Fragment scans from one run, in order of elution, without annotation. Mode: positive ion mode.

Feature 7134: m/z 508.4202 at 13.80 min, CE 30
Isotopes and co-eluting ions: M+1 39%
71.9172 (87), 72.8523 (100), 77.2196 (89), 158.2627 (87), 175.1162 (87)

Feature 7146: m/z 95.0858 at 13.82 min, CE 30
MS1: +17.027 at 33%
55.0552 (11), 67.0551 (57), 68.0584 (7), 95.0861 (100)

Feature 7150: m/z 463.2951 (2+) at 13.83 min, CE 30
83.0496 (100), 84.0535 (5), 89.0605 (54), 115.0751 (5), 116.1075 (7), 127.0757 (8), 142.1223 (21), 158.1170 (8), 246.1715 (22)

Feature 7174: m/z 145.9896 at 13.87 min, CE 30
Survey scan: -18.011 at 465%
79.0924 (52), 92.1126 (52), 113.9642 (100), 118.9671 (69)

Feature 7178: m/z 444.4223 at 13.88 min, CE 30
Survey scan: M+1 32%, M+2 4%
57.0710 (8), 62.9904 (100), 71.0863 (7), 77.0064 (52), 78.9851 (23), 81.0010 (41), 91.0214 (6), 95.0169 (65), 96.9957 (71), 99.0266 (7), 101.0420 (26), 109.0324 (19), 111.0110 (13), 117.0364 (13), 119.0522 (12), 133.0677 (11), 135.0479 (12), 137.0632 (23), 157.1039 (7), 175.1161 (79), 371.3350 (68), 372.3354 (10)

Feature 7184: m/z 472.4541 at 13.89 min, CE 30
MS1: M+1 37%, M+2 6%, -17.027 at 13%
74.0971 (50), 97.1018 (42), 123.0805 (82), 139.1628 (55), 141.0025 (100), 163.0597 (54), 208.1771 (47)

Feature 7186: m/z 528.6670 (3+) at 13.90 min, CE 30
113.0592 (6), 116.1073 (24), 127.0746 (4), 158.1179 (100), 159.1206 (8), 380.2470 (3), 398.2538 (6), 416.2626 (5)

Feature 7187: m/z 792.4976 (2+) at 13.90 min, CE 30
113.0610 (4), 116.1069 (20), 127.0761 (4), 158.1174 (100), 159.1216 (5), 380.2446 (4), 398.2583 (7)

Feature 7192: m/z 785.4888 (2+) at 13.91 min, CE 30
113.0592 (4), 116.1074 (20), 127.0746 (4), 158.1180 (100), 159.1203 (6), 380.2470 (3), 398.2534 (8), 416.2626 (3), 446.2764 (5), 591.3866 (4), 603.3924 (3)

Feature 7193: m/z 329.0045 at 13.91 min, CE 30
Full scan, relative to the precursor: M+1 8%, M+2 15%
57.0705 (5), 61.0112 (3), 71.0863 (5), 73.0474 (3), 75.0270 (16), 77.0423 (3), 83.0862 (4), 85.1018 (4), 91.0585 (6), 93.0376 (8), 97.1018 (4), 98.9846 (100), 117.0738 (3), 149.0596 (3), 174.9930 (12), 176.9905 (5)

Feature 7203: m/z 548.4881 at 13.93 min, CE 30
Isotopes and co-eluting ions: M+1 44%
57.0709 (11), 71.9971 (7), 99.0444 (4), 137.9101 (4), 151.8779 (4), 193.9334 (4), 199.0451 (14), 255.1085 (7), 361.2625 (10), 363.2770 (100), 364.2770 (17), 377.2896 (10), 379.2714 (6), 417.3199 (8), 419.3418 (63), 420.3359 (8), 433.3485 (10), 475.4017 (5)

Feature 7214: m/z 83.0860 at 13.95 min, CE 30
55.0553 (100), 56.0503 (9), 57.6486 (3), 61.2097 (3), 68.4650 (3), 70.2055 (12)

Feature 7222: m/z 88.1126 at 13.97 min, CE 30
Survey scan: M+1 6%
56.0503 (6), 60.0818 (6), 68.0504 (3), 69.0707 (4), 70.0657 (100), 72.9988 (11)

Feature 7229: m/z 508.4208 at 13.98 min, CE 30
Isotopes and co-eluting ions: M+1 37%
54.1910 (14), 66.5998 (16), 69.8536 (100), 73.9721 (17), 97.7283 (34), 180.6577 (17), 243.5627 (16), 326.4931 (15)

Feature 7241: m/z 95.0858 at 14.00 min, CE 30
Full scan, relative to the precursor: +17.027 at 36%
53.0395 (10), 55.0552 (18), 67.0554 (75), 82.9241 (9), 95.0863 (100)

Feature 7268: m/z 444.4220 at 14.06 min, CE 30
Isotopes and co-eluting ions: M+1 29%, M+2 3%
57.0709 (9), 62.9904 (100), 77.0064 (56), 78.9851 (27), 81.0009 (44), 91.0215 (7), 95.0168 (64), 96.9956 (72), 99.0267 (10), 101.0421 (27), 109.0322 (21), 111.0111 (15), 117.0364 (13), 119.0521 (13), 133.0676 (11), 135.0475 (16), 137.0629 (25), 151.0789 (6), 157.1041 (6), 175.1159 (82), 371.3349 (67), 372.3357 (9)

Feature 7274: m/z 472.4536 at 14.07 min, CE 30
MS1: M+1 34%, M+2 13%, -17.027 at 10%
55.0552 (53), 57.0709 (67), 65.0525 (41), 109.1026 (49), 250.0640 (41), 343.3994 (46), 363.1520 (61), 454.1035 (100)

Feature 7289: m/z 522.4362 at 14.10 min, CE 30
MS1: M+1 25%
59.0391 (15), 156.9991 (100), 172.9928 (51), 213.0617 (78), 229.0559 (28), 409.2795 (61)

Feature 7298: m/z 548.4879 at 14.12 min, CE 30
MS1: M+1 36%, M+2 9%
57.0709 (6), 107.0503 (6), 111.9377 (3), 146.0742 (3), 149.0596 (5), 181.0336 (4), 199.0451 (11), 239.1144 (6), 255.1084 (6), 332.8340 (4), 361.2625 (10), 362.9748 (3), 363.2765 (100), 364.2770 (12), 377.2894 (14), 379.2682 (15), 417.3199 (7), 419.3403 (62), 420.3359 (10), 433.3485 (6), 435.3317 (9), 475.4017 (5)

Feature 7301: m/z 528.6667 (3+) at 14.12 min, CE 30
113.0592 (5), 116.1075 (20), 127.0759 (4), 158.1180 (100), 159.1201 (7), 446.2764 (5), 665.4211 (3)

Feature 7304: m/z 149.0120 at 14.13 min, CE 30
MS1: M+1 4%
84.9607 (100), 105.0339 (46), 121.0292 (54)

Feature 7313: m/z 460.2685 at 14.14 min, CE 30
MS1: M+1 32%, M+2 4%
69.0343 (3), 71.0864 (3), 117.0739 (4), 119.0854 (100), 120.0887 (7), 129.0551 (5), 135.0803 (28), 147.0655 (3)

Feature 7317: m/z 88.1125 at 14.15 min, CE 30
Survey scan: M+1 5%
56.0503 (7), 60.0818 (7), 70.0657 (100), 71.0693 (3), 72.9988 (18)

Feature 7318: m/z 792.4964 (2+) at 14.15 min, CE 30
113.0605 (5), 116.1070 (21), 127.0760 (4), 158.1173 (100), 159.1218 (6), 398.2506 (3), 446.2728 (5)

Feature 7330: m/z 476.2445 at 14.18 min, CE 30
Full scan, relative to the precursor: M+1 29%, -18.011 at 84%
60.0818 (3), 89.0605 (4), 119.0865 (100), 120.0896 (6), 135.0804 (12), 173.0615 (5)

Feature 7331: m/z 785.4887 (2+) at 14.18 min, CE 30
113.0604 (4), 116.1070 (19), 127.0762 (4), 158.1174 (100), 159.1214 (6), 398.2538 (3), 446.2729 (8), 603.3924 (3)

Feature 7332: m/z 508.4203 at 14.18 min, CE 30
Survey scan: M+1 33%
51.6130 (66), 52.1760 (60), 94.0657 (100), 120.6474 (55), 301.2905 (62), 369.9745 (59)

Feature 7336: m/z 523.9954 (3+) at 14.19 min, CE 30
113.0592 (5), 116.1073 (18), 127.0759 (4), 156.9975 (3), 158.1180 (100), 159.1208 (8), 398.2538 (3), 410.2865 (4), 416.2626 (3), 446.2764 (5), 591.3867 (7), 592.3836 (4)

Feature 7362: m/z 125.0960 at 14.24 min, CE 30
81.0708 (14), 84.0813 (11), 84.9605 (100), 92.9007 (29), 102.9708 (12)

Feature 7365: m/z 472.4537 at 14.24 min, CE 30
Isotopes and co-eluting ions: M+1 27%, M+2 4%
57.0705 (72), 62.0605 (45), 74.0971 (52), 109.9987 (47), 119.0866 (100), 138.9994 (47), 181.0706 (54), 186.0278 (43), 255.3095 (41), 472.4563 (56)

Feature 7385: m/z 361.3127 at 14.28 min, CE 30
57.0709 (3), 77.0064 (5), 91.0214 (4), 95.0169 (14), 109.0322 (100), 111.0110 (9), 119.0521 (3), 125.0261 (17), 133.0673 (12), 136.0625 (6), 147.0838 (10), 151.0786 (3), 163.0794 (3), 165.0949 (4), 329.2845 (9), 361.3146 (6)

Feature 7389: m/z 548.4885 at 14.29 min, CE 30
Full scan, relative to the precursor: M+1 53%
57.0709 (3), 183.0511 (4), 185.0092 (7), 195.0499 (3), 199.0444 (10), 255.1084 (6), 361.2625 (7), 363.2770 (100), 364.2784 (13), 377.2914 (10), 379.2676 (13), 417.3199 (6), 419.3414 (52), 420.3368 (9), 433.3485 (4), 435.3317 (7), 475.4016 (8)

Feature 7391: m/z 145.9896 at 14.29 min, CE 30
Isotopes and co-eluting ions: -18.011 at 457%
52.2154 (25), 69.5953 (22), 70.6844 (100), 90.3808 (27), 113.9642 (43)

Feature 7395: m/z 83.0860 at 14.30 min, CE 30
53.0395 (3), 55.0553 (100), 56.0503 (13), 65.0062 (3)

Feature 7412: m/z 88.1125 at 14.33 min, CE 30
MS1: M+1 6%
56.0503 (6), 60.0819 (8), 70.0657 (100), 72.0452 (5), 72.9989 (17)

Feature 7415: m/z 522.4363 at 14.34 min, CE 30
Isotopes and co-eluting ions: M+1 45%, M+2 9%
121.9755 (10), 138.9885 (12), 154.9834 (12), 156.9992 (100), 171.0137 (10), 172.9928 (75), 192.0693 (10), 213.0620 (70), 229.0559 (27), 249.9253 (10), 298.8452 (11), 374.8205 (10), 394.2812 (12), 409.2803 (78), 490.4059 (12)

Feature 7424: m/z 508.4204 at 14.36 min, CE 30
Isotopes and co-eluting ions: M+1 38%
57.0709 (58), 108.9859 (58), 113.8904 (63), 194.1744 (64), 301.2905 (100), 403.6987 (63), 431.2684 (70), 445.2054 (77)

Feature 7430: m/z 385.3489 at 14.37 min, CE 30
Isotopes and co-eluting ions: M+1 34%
57.0710 (9), 62.9904 (73), 71.0864 (9), 75.0271 (10), 77.0064 (41), 78.9856 (10), 81.0009 (27), 95.0169 (100), 96.9957 (25), 99.0267 (7), 101.0420 (29), 109.0323 (25), 111.0111 (52), 119.0521 (18), 133.0676 (30), 137.0632 (7), 147.0839 (23), 151.0785 (10), 161.0981 (8), 163.0791 (11), 329.2863 (8), 371.3354 (42)

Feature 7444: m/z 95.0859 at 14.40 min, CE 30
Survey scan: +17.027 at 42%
50.0023 (8), 53.0395 (7), 55.0552 (19), 67.0554 (79), 72.0522 (11), 93.0708 (14), 95.0863 (100)

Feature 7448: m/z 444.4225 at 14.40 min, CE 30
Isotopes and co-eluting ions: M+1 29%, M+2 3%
57.0709 (7), 62.9908 (100), 77.0063 (56), 78.9857 (31), 81.0008 (25), 91.0213 (8), 95.0167 (47), 96.9956 (49), 99.0265 (8), 101.0419 (24), 109.0322 (17), 111.0112 (12), 117.0365 (11), 119.0532 (11), 133.0675 (6), 135.0475 (10), 137.0626 (19), 157.1038 (9), 175.1158 (68), 353.3259 (6), 371.3344 (54), 372.3351 (10)

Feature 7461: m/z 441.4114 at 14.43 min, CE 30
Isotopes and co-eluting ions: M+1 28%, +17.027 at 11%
55.0551 (9), 57.0709 (15), 62.9908 (100), 71.0861 (9), 77.0063 (59), 78.9857 (16), 81.0008 (40), 95.0168 (97), 96.9956 (35), 99.0263 (8), 101.0419 (35), 109.0322 (60), 111.0110 (62), 119.0531 (11), 133.0675 (12), 137.0628 (13), 147.0840 (10), 149.0627 (9), 151.0785 (13), 157.1036 (11), 175.1158 (43), 371.3352 (18)

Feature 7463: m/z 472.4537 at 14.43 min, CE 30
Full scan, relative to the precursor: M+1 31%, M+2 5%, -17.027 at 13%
57.0709 (70), 62.0610 (47), 71.0863 (49), 99.0584 (48), 163.0597 (100), 181.0706 (53), 205.9895 (52), 268.7903 (65), 349.7634 (49), 401.8358 (44), 472.4563 (52)

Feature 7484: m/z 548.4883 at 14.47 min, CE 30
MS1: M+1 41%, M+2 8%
57.0709 (4), 107.0492 (3), 149.0596 (3), 174.9734 (3), 183.0511 (3), 195.0499 (3), 199.0448 (12), 255.1084 (6), 361.2596 (7), 363.2769 (100), 364.2780 (13), 377.2908 (10), 378.2925 (4), 379.2705 (14), 417.3219 (6), 419.3411 (58), 420.3357 (9), 433.3571 (6), 435.3317 (6), 475.4016 (6)

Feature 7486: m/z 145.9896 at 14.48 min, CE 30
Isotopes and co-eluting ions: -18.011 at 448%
67.7501 (31), 70.7984 (100), 86.1509 (36), 95.9764 (38), 102.0807 (45), 118.9684 (48)

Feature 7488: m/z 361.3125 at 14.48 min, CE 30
71.0863 (4), 77.0064 (4), 91.0214 (4), 95.0169 (18), 109.0323 (100), 111.0114 (8), 119.0521 (4), 123.0468 (4), 125.0266 (19), 133.0678 (14), 136.0610 (3), 147.0842 (12), 161.0987 (4), 163.0794 (3), 165.0949 (4), 329.2858 (10), 361.3170 (7)

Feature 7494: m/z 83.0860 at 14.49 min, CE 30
53.0395 (3), 55.0553 (100), 56.0503 (12)

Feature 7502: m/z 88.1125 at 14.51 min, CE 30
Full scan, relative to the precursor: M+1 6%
56.0503 (5), 56.9432 (3), 60.0819 (10), 70.0657 (100), 72.0452 (3), 72.9988 (20)

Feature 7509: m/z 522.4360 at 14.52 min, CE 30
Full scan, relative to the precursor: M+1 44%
57.0709 (12), 71.0863 (7), 117.0738 (7), 156.9976 (100), 172.9927 (67), 187.0087 (8), 211.0467 (10), 213.0614 (75), 229.0559 (20), 244.8403 (6), 301.2954 (6), 407.2687 (7), 409.2812 (62), 410.2866 (11), 490.4163 (14)

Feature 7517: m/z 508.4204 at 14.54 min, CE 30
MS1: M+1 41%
57.0709 (59), 58.0748 (53), 65.0928 (53), 121.0292 (64), 174.9734 (70), 315.3074 (61), 357.3545 (100), 380.9583 (68), 409.1068 (90)

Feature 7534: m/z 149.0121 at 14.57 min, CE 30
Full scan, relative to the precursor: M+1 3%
84.9605 (100), 105.0339 (25), 121.0292 (15)

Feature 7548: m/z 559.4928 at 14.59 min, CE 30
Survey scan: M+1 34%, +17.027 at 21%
59.0502 (7), 138.9885 (5), 141.0041 (5), 156.9995 (19), 172.9928 (6), 181.0709 (14), 190.9833 (4), 197.0680 (10), 237.1348 (10), 247.0462 (4), 253.1298 (4), 375.2751 (5), 377.2900 (100), 378.2924 (12), 391.3053 (8), 393.2880 (4), 433.3578 (76), 434.3523 (12), 449.3503 (3), 481.3156 (3), 489.4200 (14), 499.3221 (4)

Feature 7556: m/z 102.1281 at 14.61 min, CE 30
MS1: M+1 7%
57.0709 (1), 58.0660 (5), 72.0818 (2), 74.0972 (15), 102.1286 (100)

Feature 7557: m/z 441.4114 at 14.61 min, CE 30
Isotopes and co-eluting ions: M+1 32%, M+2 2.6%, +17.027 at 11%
55.0552 (12), 57.0710 (14), 62.9904 (98), 77.0064 (60), 78.9851 (14), 81.0009 (44), 95.0169 (100), 96.9957 (37), 99.0268 (12), 101.0420 (37), 109.0323 (64), 111.0111 (66), 119.0532 (12), 121.0286 (10), 125.0264 (10), 133.0675 (13), 137.0628 (13), 151.0785 (15), 157.1040 (11), 175.1160 (45), 295.1175 (12), 371.3354 (17)

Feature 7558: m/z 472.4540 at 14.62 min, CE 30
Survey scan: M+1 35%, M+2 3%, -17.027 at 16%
55.0552 (38), 57.0709 (45), 62.0610 (100), 63.0406 (32), 163.0597 (49), 177.1313 (37), 181.0706 (36), 244.9494 (31), 399.6976 (35)

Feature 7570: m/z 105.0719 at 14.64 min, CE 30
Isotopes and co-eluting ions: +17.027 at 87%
53.0395 (8), 60.0818 (20), 69.9385 (4), 70.0657 (4), 72.0499 (7), 72.9379 (7), 73.0462 (58), 79.0550 (5), 90.0605 (7), 90.9482 (5), 91.0569 (100), 96.0977 (4), 103.0551 (4), 105.0705 (33)

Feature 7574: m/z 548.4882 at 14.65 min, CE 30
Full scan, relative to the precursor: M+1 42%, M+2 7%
57.0708 (6), 199.0447 (11), 255.1078 (5), 361.2592 (5), 363.2761 (100), 364.2755 (11), 377.2897 (13), 379.2680 (12), 417.3200 (6), 419.3401 (56), 420.3428 (8), 433.3542 (5), 435.3357 (7), 475.4035 (6)

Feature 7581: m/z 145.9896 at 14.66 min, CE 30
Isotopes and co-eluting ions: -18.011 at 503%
70.1090 (100), 74.8229 (14), 97.7283 (19), 118.9684 (18)

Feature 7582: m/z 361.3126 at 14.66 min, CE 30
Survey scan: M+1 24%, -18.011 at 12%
77.0063 (4), 91.0215 (4), 95.0168 (17), 109.0322 (100), 111.0110 (7), 123.0481 (3), 125.0263 (18), 133.0676 (14), 147.0838 (13), 151.0786 (4), 161.1003 (5), 165.0949 (3), 329.2861 (9), 361.3142 (7)

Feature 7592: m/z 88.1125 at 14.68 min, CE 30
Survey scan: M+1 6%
56.0503 (8), 60.0820 (8), 69.0707 (3), 70.0657 (100), 72.0452 (3), 72.9989 (18)

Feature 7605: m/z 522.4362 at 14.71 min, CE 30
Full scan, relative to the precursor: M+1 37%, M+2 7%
57.0709 (8), 71.0863 (5), 117.0726 (7), 138.9885 (6), 144.0591 (5), 154.9834 (6), 156.9990 (100), 171.0136 (7), 172.9927 (67), 187.0087 (7), 211.0467 (5), 213.0616 (75), 214.0621 (7), 229.0559 (20), 251.1212 (4), 301.2954 (5), 339.0888 (5), 391.2689 (7), 409.2797 (63), 410.2866 (10), 423.2939 (4), 490.4059 (11)

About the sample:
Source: Homo sapiens
Acquired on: Agilent 6545 QTOF
Extract: 80% methanol
Material: breast cancer cells
Strain: MDA-MB-231
Genotype: control (empty vector)
Sample: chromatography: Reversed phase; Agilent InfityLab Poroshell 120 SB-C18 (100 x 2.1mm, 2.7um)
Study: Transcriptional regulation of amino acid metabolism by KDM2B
